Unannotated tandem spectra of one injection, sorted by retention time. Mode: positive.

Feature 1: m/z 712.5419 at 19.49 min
120.9660 42
121.1052 12
149.1239 7
151.1402 8
164.0075 73
219.0791 7
222.1201 7
265.2574 9
277.1851 7
303.0817 7
331.2625 7
413.1760 10
435.2441 8
549.4843 78
550.4968 16
551.4803 9
571.4682 49
572.4783 23
573.4634 7
575.5075 100
669.4365 32
670.4437 13

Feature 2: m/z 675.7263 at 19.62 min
97.1034 7
109.1046 4
111.1201 4
114.0907 7
125.0937 5
125.1298 4
137.1313 7
156.1393 4
163.1474 5
177.1699 4
184.1691 6
240.2333 5
254.2473 8
268.2660 4
282.2781 5
303.3057 21
304.3076 10
321.3158 31
322.3159 5
337.2288 5
338.3419 100
339.3444 26

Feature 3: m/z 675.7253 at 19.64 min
97.1018 6
109.0998 3
135.1164 3
139.1107 6
142.1236 3
149.1322 4
156.1379 4
163.1488 4
167.1425 5
191.1812 5
198.1847 3
212.1984 4
226.2166 4
254.2510 4
268.2654 4
282.2761 3
303.3065 17
304.3112 5
321.3163 30
322.3197 6
338.3421 100
339.3459 23

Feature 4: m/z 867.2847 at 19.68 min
155.0834 6
175.1340 8
195.1228 8
203.1910 7
209.0933 7
223.1264 6
237.1600 6
248.0756 6
261.1949 6
328.1472 6
344.0339 7
374.2230 11
470.2074 7
476.2411 6
477.4666 7
534.5236 7
554.0096 100
555.0086 23
686.0911 7
694.4637 7
720.2158 6
784.5205 6

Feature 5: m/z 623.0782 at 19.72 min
125.9921 5
269.9414 4
287.9509 4
289.9480 8
309.9476 5
311.9449 4
329.9616 5
331.9542 16
351.9579 7
353.9572 4
371.9659 4
373.9628 6
393.9708 21
413.9801 19
415.9757 13
455.9870 24
457.9842 6
475.9915 24
477.9906 36
540.0061 100
541.0157 9
558.0153 34

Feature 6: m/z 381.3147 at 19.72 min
106.8645 7
112.0786 8
124.0749 8
126.0911 19
140.1031 7
178.0923 9
196.1429 8
197.1291 7
206.1155 7
207.1007 9
225.1650 16
226.1480 7
234.1112 25
236.1272 21
263.1344 13
264.1453 7
273.1544 7
279.1722 7
291.1712 57
325.1602 8
336.2279 100
337.2322 19

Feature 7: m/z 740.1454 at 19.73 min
111.0385 24
120.9640 32
125.0583 25
141.0520 32
164.0091 100
179.0720 26
185.9862 27
232.0899 25
242.1387 85
242.1978 28
301.1797 25
315.1561 24
406.1230 28
413.2032 37
469.2803 25
490.3484 26
575.4929 35
576.5034 50
597.4874 62
599.2137 25
737.5044 37
738.5151 59

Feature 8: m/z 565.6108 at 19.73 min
182.0389 8
229.0544 18
239.1207 7
281.2967 21
282.2801 100
283.2819 34
293.9329 7
298.9365 8
299.3046 23
300.3096 7
310.3108 100
311.3077 12
315.1655 6
327.3342 13
337.3322 8
360.3315 11
477.2332 9
519.2474 7
521.2004 9
526.4200 6
532.4700 6
563.3184 10

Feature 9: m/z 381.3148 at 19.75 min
112.0736 14
126.0919 15
133.0637 10
144.8526 9
168.1009 11
178.0859 19
180.1016 36
206.0914 8
206.1207 15
225.1567 28
234.1080 39
236.1232 20
263.1377 8
263.1699 27
279.1705 26
279.2041 8
291.1717 100
295.1925 10
320.0566 9
322.1796 10
336.2275 80
337.2285 10

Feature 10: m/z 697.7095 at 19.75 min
97.0258 4
111.0806 6
123.0411 4
123.1228 4
149.0551 6
169.0506 4
195.0974 6
198.1159 10
245.0104 4
259.0971 4
264.0531 7
293.1350 4
294.2183 4
345.1201 4
360.3249 100
361.3255 27
362.2732 5
365.1639 5
391.2131 4
497.2440 4
694.4171 4
696.0779 34

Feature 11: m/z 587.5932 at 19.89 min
121.0581 41
123.0398 76
131.0687 49
131.0837 39
137.0426 46
181.0856 60
182.1708 56
189.0872 44
190.9774 41
242.9820 43
249.0260 44
290.9416 44
305.2400 69
360.3312 40
382.1433 43
412.9631 38
504.0121 41
541.3102 42
545.2584 42
546.3104 43
558.0209 100
572.1961 41

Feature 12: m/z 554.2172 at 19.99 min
123.0391 11
223.0622 67
224.0686 24
225.0435 91
226.0401 18
227.0325 14
267.0000 13
267.0287 10
268.9749 9
281.0482 17
285.0104 27
287.0085 9
299.0640 81
300.0629 26
355.0681 100
356.0701 31
357.0843 10
359.0283 8
371.1011 24
373.0811 11
551.6238 17
552.1860 8

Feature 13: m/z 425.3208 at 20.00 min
101.0690 56
116.9136 36
121.0627 39
132.9867 100
137.0960 38
148.0991 36
154.9675 40
165.9974 34
177.0942 47
179.1107 38
201.0162 36
203.0278 48
227.0137 48
233.1266 37
234.2039 40
237.1146 45
251.1216 38
295.2121 38
301.1718 40
382.2816 49
389.4468 40
423.0297 35

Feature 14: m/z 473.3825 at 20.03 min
148.0573 34
156.9922 27
210.0544 26
224.9678 31
233.9659 35
248.0099 29
259.0124 26
263.1234 25
264.9193 25
267.1476 26
268.1428 35
313.1809 34
337.3096 29
342.8271 29
343.0679 27
359.0482 30
361.2430 25
383.2874 30
417.8367 30
429.2078 47
445.3158 25
471.3358 100

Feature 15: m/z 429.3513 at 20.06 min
120.0075 18
123.0766 23
132.9883 58
137.0710 25
154.0052 27
158.9639 65
175.0331 41
223.0184 20
226.9499 42
235.1492 22
245.0953 19
249.1606 21
287.1620 18
298.1693 23
311.1384 28
318.0841 22
358.1717 19
371.1574 38
382.2309 18
391.0431 20
427.2463 26
427.3098 100

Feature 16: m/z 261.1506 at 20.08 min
128.0531 92
134.9962 75
136.0753 90
149.1033 69
161.0927 73
162.0961 63
184.0956 72
204.1111 100
217.1306 84

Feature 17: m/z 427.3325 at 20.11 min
109.0961 39
111.0074 37
131.0045 36
132.9885 100
134.9869 41
137.1042 42
162.9994 36
176.0661 36
179.0660 33
218.9214 34
222.9160 38
222.9764 33
232.9834 53
281.1422 36
292.9958 33
298.1702 45
317.2120 35
323.1556 34
363.1895 36
382.2295 37
424.3916 35
425.2133 33

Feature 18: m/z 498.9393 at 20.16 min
103.0148 5
138.0995 7
158.9634 99
159.9650 5
164.0948 6
193.0847 8
200.8548 7
226.9519 100
227.1092 6
227.9504 10
251.0337 6
267.1336 8
293.0003 5
340.1449 5
363.1989 7
365.1024 6
366.9801 6
408.1975 6
451.2620 11
457.1313 5
482.9714 6
497.3746 8

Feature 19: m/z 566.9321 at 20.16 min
158.9648 45
159.9615 3
161.0229 3
226.9520 100
227.0449 4
227.9644 3
249.0818 3
251.0339 5
281.2971 3
282.2763 9
283.2749 4
299.3032 3
309.3194 4
310.3094 11
311.3185 3
312.3198 5
317.2003 2
327.3327 4
333.1242 2
386.9810 3
530.2992 3
564.3670 3

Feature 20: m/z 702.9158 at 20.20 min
158.9642 11
216.9257 3
226.9512 100
227.9585 2
228.9562 2
294.9389 4
362.9261 12
363.9290 3
430.9057 5

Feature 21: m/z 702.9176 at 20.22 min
158.9641 22
226.9520 100
227.9562 5
294.9398 9
362.9265 17
430.9144 5

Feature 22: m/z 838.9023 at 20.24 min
158.9627 5
216.9267 4
226.9523 100
227.9527 5
228.9599 4
251.0305 3
294.9417 11
352.8963 3
362.9262 46
363.9315 3
430.9133 33
431.9136 4
437.1819 2
498.9070 8
566.8825 4
634.8705 2

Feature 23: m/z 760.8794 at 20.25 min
158.9622 17
167.1039 3
200.9582 3
216.9229 46
218.9201 11
226.9514 100
227.9536 8
282.9726 5
283.9813 3
284.9104 4
294.9392 10
352.8982 26
354.9006 6
362.9275 13
378.9674 3
420.8878 23
422.8812 8
430.9127 3
451.2076 3
556.8717 3
691.5138 9
713.5127 3

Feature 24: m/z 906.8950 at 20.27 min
158.9633 9
200.9497 3
216.9265 4
226.9527 100
227.9543 2
242.9305 4
247.1144 2
294.9415 9
362.9279 57
363.9341 6
364.9269 3
410.8538 2
430.9153 45
432.9341 3
498.8976 12
499.9177 3
513.2266 3
566.8950 11
634.8737 4
639.1333 2
692.8362 2
702.8589 4

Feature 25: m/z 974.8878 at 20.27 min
158.9642 15
200.9552 5
221.9984 3
226.9529 100
242.9362 4
270.9737 4
294.9399 13
296.9360 3
310.9925 3
362.9261 60
367.0000 3
430.8623 3
430.9093 84
430.9661 3
431.9184 9
436.9450 4
498.8975 35
548.8475 3
566.8936 27
634.8817 12
702.8593 5
893.8111 3

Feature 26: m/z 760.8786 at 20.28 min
131.0093 3
158.9621 16
206.8850 3
216.9233 37
218.9207 12
226.9528 100
282.9865 6
284.9068 5
294.9397 6
352.8967 13
354.8949 11
362.9287 19
409.1646 5
420.8774 9
422.8807 6
430.9254 4
488.8751 5
498.9022 4
691.4952 3
692.0582 5
757.0033 3
757.4992 5

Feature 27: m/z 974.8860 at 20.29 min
158.9642 10
216.9435 3
226.9517 100
227.9560 4
228.9508 4
242.9286 4
294.9400 13
362.9281 59
363.9317 10
378.2408 3
430.9133 64
431.9196 5
437.1360 3
453.0764 3
484.8621 3
498.8983 23
566.8907 14
634.8779 9
635.8939 3
702.8670 7
770.8520 3
838.8471 3

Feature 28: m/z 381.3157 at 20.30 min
112.0738 20
126.0879 14
180.1014 26
181.1076 18
190.1181 6
225.1574 16
234.1148 40
235.1121 9
235.1384 9
236.1423 12
238.9518 6
263.1417 6
265.1562 7
279.1713 25
280.1917 7
291.1728 74
292.1773 8
309.2099 8
319.2222 7
322.2175 7
336.2278 100
337.2286 9

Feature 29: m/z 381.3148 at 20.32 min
112.0742 13
126.0922 31
157.1397 10
163.0872 7
178.0860 8
180.1011 16
182.1084 10
194.1087 10
206.1149 14
207.1178 11
225.1558 33
234.1151 36
236.1334 16
263.1346 13
265.1558 8
279.1699 38
291.1697 100
292.1808 9
295.1739 8
322.2159 19
336.2289 76
337.2271 18

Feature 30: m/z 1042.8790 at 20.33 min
158.9606 11
226.9533 100
294.9416 15
317.1284 6
362.8849 4
362.9257 51
363.9241 11
364.9293 7
377.2535 5
420.8757 6
430.9146 52
446.8813 5
496.9943 4
497.1434 4
498.8964 31
499.9056 7
513.2232 7
566.8811 24
616.8035 5
634.8741 23
702.8679 9
770.8593 14

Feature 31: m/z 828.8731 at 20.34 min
135.0040 6
158.9645 27
170.0887 5
216.9229 37
218.9209 8
226.9527 100
251.0300 10
274.2071 7
282.9840 5
284.9660 10
285.1271 5
294.9405 8
336.9336 7
352.8986 39
354.8911 8
362.9329 28
420.8919 20
422.8893 13
430.9087 16
488.8749 13
490.8686 5
713.4754 6

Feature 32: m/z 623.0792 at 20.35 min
148.9627 7
158.9668 17
216.9238 36
226.9523 30
269.9346 7
274.9328 6
290.9276 7
331.9580 8
333.9514 7
352.9090 8
393.9727 18
413.9814 18
414.9749 8
416.9800 8
455.9921 16
475.9897 19
477.9882 34
478.9961 9
540.0042 100
541.0074 11
558.0154 31
559.0319 8

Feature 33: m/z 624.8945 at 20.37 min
158.9667 5
212.9180 2
216.9219 7
218.9201 3
226.9500 9
331.9551 3
393.9698 4
413.9809 3
455.9893 3
475.9933 4
477.9869 5
540.0085 11
558.0176 7
622.0298 100
623.0336 16

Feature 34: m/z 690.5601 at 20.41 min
95.0923 3
111.0823 3
132.9827 4
135.1138 4
158.9647 12
216.9242 19
226.9527 28
227.0069 3
237.2180 6
239.2348 8
252.0517 4
280.2625 8
309.1436 4
344.8622 4
352.8978 10
352.9635 4
420.8843 5
511.9912 4
549.4896 100
550.4965 20
551.4924 8
687.4584 8

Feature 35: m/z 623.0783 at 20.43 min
216.9236 8
226.9516 9
269.9375 12
289.9409 13
291.9350 6
329.9590 7
331.9573 12
351.9612 14
352.9460 8
393.9695 23
395.9704 5
413.9780 10
415.9696 28
455.9872 19
457.9803 6
475.9911 24
477.9910 42
479.0014 7
540.0050 100
541.0045 12
558.0143 27
559.0224 7

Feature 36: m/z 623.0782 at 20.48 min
245.9366 5
269.9372 8
289.9442 7
290.9257 6
291.9393 5
309.9497 5
331.9546 10
351.9634 8
353.9543 5
371.9669 6
393.9711 22
413.9800 15
415.9701 15
455.9883 22
457.9854 6
475.9957 21
477.9926 36
478.9852 6
495.9971 5
540.0044 100
541.0170 10
558.0146 41

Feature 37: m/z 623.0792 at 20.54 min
269.9401 5
287.9479 5
289.9442 11
290.9302 5
329.9585 4
331.9544 14
333.9529 4
351.9600 9
353.9586 5
373.9640 6
393.9728 28
395.9692 7
413.9763 17
415.9745 12
455.9883 22
457.9836 8
475.9928 21
477.9909 39
478.9865 5
540.0068 100
541.0071 12
558.0178 28

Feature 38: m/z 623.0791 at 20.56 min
125.9921 6
287.9485 7
289.9476 7
290.9260 5
331.9545 17
351.9615 9
353.9532 5
393.9723 22
395.9663 5
413.9754 15
415.9752 11
455.9871 20
457.9846 9
475.9933 19
477.9898 35
478.9857 5
540.0064 100
541.0073 12
558.0176 32

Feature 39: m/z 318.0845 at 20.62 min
98.9961 3
108.0579 3
129.0719 3
133.0535 3
151.1033 4
175.9516 3
177.0738 11
178.0708 21
185.0450 4
186.0437 3
193.0713 4
202.0728 39
203.0802 14
211.0216 4
220.0507 3
220.0832 100
221.0839 10
222.0867 3
241.0641 3
269.9169 3
275.0291 3
316.2583 3

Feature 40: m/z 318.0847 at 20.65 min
112.0811 4
145.0083 3
148.0788 3
177.0692 11
178.0499 8
178.0722 42
185.0433 11
190.0748 4
193.0752 8
202.0726 52
203.0803 18
213.0137 3
219.0798 4
220.0844 100
221.0875 5
222.0868 3
222.1365 3
236.9527 3
238.0965 4
254.9611 7
267.9430 4
268.1085 3

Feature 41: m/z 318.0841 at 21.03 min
120.0649 4
147.0750 3
152.0923 3
156.1151 3
163.0748 5
164.1005 3
173.0592 3
176.0711 5
177.0879 20
178.0864 39
179.0920 7
190.0851 30
191.0741 9
191.9991 3
192.0992 7
202.0876 54
203.0710 4
203.0962 12
204.0972 3
218.0846 11
220.1001 100
221.1015 4

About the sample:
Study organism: Colostethus panamansis
Acquired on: maXis
Setting: ventral skin
Medium: R2A broth
Extract: ethyl acetate
Data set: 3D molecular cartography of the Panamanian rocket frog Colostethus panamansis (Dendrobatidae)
